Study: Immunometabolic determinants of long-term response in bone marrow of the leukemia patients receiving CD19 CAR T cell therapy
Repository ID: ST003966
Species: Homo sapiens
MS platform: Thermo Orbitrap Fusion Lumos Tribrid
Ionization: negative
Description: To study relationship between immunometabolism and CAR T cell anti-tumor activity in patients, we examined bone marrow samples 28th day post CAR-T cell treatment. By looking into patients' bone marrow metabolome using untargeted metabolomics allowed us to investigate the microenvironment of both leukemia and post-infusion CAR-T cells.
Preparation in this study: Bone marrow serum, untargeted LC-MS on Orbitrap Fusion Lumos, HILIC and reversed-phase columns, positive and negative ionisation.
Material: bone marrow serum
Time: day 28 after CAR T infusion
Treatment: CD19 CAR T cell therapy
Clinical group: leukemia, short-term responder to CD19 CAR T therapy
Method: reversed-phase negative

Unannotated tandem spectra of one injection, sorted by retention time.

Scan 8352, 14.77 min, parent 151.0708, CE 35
m/z: 88.0665 | I: 100
m/z: 106.0770 | I: 58
m/z: 86.0509 | I: 32
m/z: 44.9978 | I: 10
m/z: 151.0698 | I: 7
m/z: 63.0029 | I: 6
m/z: 113.0610 | I: 4

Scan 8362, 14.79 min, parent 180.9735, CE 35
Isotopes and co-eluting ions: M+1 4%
m/z: 44.9977 | I: 100
m/z: 92.9933 | I: 75
m/z: 49.0035 | I: 49
m/z: 92.9194 | I: 39
m/z: 136.9829 | I: 37
m/z: 90.9038 | I: 11

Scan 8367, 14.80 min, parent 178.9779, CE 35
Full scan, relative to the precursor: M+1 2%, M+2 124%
m/z: 44.9978 | I: 100
m/z: 90.9976 | I: 45
m/z: 134.9873 | I: 27
m/z: 47.0079 | I: 20

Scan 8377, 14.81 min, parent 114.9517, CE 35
m/z: 114.9510 | I: 100
m/z: 97.9308 | I: 71
m/z: 68.9954 | I: 20
m/z: 47.0020 | I: 15
m/z: 44.9978 | I: 14
m/z: 41.9982 | I: 8
m/z: 64.9492 | I: 5
m/z: 65.0694 | I: 5
m/z: 46.9252 | I: 4

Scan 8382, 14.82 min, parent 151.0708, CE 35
m/z: 88.0665 | I: 100
m/z: 106.0770 | I: 70
m/z: 86.0509 | I: 38
m/z: 44.9978 | I: 11
m/z: 151.0697 | I: 8
m/z: 63.0028 | I: 5
m/z: 83.0117 | I: 5
m/z: 53.0165 | I: 4
m/z: 47.0338 | I: 4

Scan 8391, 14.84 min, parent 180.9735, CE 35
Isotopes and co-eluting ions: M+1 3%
m/z: 44.9977 | I: 100
m/z: 92.9933 | I: 87
m/z: 49.0035 | I: 50
m/z: 92.9195 | I: 36
m/z: 136.9829 | I: 35
m/z: 90.9038 | I: 8
m/z: 68.9953 | I: 5

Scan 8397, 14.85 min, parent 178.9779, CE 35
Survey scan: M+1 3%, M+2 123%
m/z: 44.9977 | I: 100
m/z: 90.9976 | I: 47
m/z: 47.0078 | I: 23
m/z: 134.9873 | I: 21
m/z: 90.9243 | I: 4

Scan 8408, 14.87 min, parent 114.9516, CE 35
m/z: 114.9510 | I: 100
m/z: 97.9308 | I: 66
m/z: 68.9954 | I: 23
m/z: 47.0020 | I: 19
m/z: 44.9978 | I: 16
m/z: 45.0633 | I: 5
m/z: 56.9505 | I: 5

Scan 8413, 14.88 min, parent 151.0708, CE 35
m/z: 88.0665 | I: 100
m/z: 106.0770 | I: 64
m/z: 86.0508 | I: 39
m/z: 44.9978 | I: 8
m/z: 151.0703 | I: 7
m/z: 93.0342 | I: 5

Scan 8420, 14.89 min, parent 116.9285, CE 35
m/z: 99.9252 | I: 100
m/z: 116.9279 | I: 59
m/z: 73.0290 | I: 5

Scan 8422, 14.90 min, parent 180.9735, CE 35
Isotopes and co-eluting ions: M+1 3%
m/z: 44.9977 | I: 100
m/z: 92.9933 | I: 73
m/z: 49.0035 | I: 47
m/z: 92.9195 | I: 30
m/z: 136.9829 | I: 30
m/z: 90.9039 | I: 8
m/z: 68.9954 | I: 4

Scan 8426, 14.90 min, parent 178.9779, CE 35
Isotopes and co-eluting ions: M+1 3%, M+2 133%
m/z: 44.9977 | I: 100
m/z: 90.9976 | I: 41
m/z: 134.9873 | I: 24
m/z: 47.0078 | I: 23

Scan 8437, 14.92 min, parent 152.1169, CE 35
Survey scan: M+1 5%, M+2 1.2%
m/z: 76.7312 | I: 100
m/z: 50.7282 | I: 96
m/z: 40.0189 | I: 94
m/z: 48.7001 | I: 93
m/z: 47.7207 | I: 89
m/z: 53.4246 | I: 86
m/z: 139.7236 | I: 83
m/z: 124.2326 | I: 82
m/z: 131.0009 | I: 78
m/z: 45.3772 | I: 76
m/z: 63.6499 | I: 76
m/z: 59.6656 | I: 75
m/z: 52.8081 | I: 71
m/z: 44.0559 | I: 69
m/z: 63.1257 | I: 69
m/z: 55.2772 | I: 69

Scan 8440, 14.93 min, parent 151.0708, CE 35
m/z: 88.0664 | I: 100
m/z: 106.0770 | I: 65
m/z: 86.0508 | I: 38
m/z: 88.9875 | I: 13
m/z: 126.1497 | I: 10

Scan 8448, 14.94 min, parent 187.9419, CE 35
m/z: 99.1122 | I: 100
m/z: 136.0049 | I: 89
m/z: 79.0851 | I: 77
m/z: 44.9001 | I: 76
m/z: 58.9759 | I: 76
m/z: 97.8836 | I: 76
m/z: 56.0492 | I: 72
m/z: 66.9066 | I: 69

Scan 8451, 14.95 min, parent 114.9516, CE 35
m/z: 50.7276 | I: 100
m/z: 68.9953 | I: 99
m/z: 41.9982 | I: 87
m/z: 44.0275 | I: 78
m/z: 71.5954 | I: 77
m/z: 54.7797 | I: 76
m/z: 77.3940 | I: 75
m/z: 42.8085 | I: 75
m/z: 41.3311 | I: 69
m/z: 49.6695 | I: 68
m/z: 54.7905 | I: 65
m/z: 50.7919 | I: 63

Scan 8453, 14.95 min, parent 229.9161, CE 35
m/z: 139.9330 | I: 100
m/z: 126.0647 | I: 100
m/z: 95.0959 | I: 100
m/z: 99.9256 | I: 97
m/z: 119.9353 | I: 93

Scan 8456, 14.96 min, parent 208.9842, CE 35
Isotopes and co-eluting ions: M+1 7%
m/z: 92.9952 | I: 100
m/z: 44.9978 | I: 58
m/z: 150.0545 | I: 39
m/z: 52.9556 | I: 33

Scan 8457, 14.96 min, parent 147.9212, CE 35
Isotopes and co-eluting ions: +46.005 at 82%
m/z: 64.8334 | I: 100
m/z: 90.7896 | I: 96
m/z: 41.3776 | I: 95
m/z: 70.7252 | I: 92
m/z: 70.5943 | I: 92
m/z: 84.6210 | I: 90
m/z: 55.3789 | I: 86
m/z: 82.8067 | I: 86
m/z: 134.4394 | I: 86
m/z: 47.2853 | I: 85
m/z: 96.0164 | I: 85
m/z: 48.6607 | I: 81
m/z: 43.7459 | I: 81
m/z: 124.8023 | I: 80
m/z: 101.6764 | I: 80

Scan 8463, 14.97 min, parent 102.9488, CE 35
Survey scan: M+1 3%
m/z: 59.0134 | I: 100
m/z: 44.9978 | I: 77
m/z: 57.0343 | I: 58
m/z: 83.1136 | I: 33
m/z: 82.9580 | I: 31
m/z: 67.0139 | I: 28

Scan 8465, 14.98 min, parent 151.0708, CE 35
m/z: 88.0665 | I: 100
m/z: 86.0509 | I: 71
m/z: 106.0769 | I: 67
m/z: 48.0046 | I: 33
m/z: 60.9928 | I: 28
m/z: 110.9150 | I: 26
m/z: 134.1297 | I: 25
m/z: 145.9498 | I: 24
m/z: 40.0296 | I: 22

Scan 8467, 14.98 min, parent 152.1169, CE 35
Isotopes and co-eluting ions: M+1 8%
m/z: 50.7282 | I: 100
m/z: 109.0457 | I: 86
m/z: 52.2580 | I: 78
m/z: 43.2323 | I: 75
m/z: 100.2234 | I: 75
m/z: 46.8859 | I: 74
m/z: 66.6170 | I: 73
m/z: 71.7987 | I: 72
m/z: 62.6651 | I: 71
m/z: 45.1333 | I: 70
m/z: 107.2900 | I: 69
m/z: 66.3958 | I: 67
m/z: 77.5605 | I: 66
m/z: 51.1125 | I: 65
m/z: 40.8098 | I: 65
m/z: 83.1605 | I: 65

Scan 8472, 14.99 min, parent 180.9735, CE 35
m/z: 44.9977 | I: 100
m/z: 92.9935 | I: 64
m/z: 49.0035 | I: 58
m/z: 136.9830 | I: 53
m/z: 157.0316 | I: 40
m/z: 102.9290 | I: 37
m/z: 40.9984 | I: 33

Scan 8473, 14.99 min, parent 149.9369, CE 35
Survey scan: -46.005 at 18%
m/z: 76.8944 | I: 100
m/z: 54.9457 | I: 99
m/z: 121.0629 | I: 98
m/z: 60.0353 | I: 93
m/z: 126.0610 | I: 90
m/z: 50.0047 | I: 87
m/z: 59.0646 | I: 77

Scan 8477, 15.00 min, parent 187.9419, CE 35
m/z: 65.0166 | I: 100
m/z: 55.0819 | I: 84
m/z: 74.0669 | I: 77
m/z: 178.1196 | I: 75
m/z: 77.0197 | I: 73

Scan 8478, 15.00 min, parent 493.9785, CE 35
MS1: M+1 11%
m/z: 292.9821 | I: 100
m/z: 69.0218 | I: 28
m/z: 93.0479 | I: 27
m/z: 261.9821 | I: 27
m/z: 166.1742 | I: 25
m/z: 302.3674 | I: 25
m/z: 368.8086 | I: 25
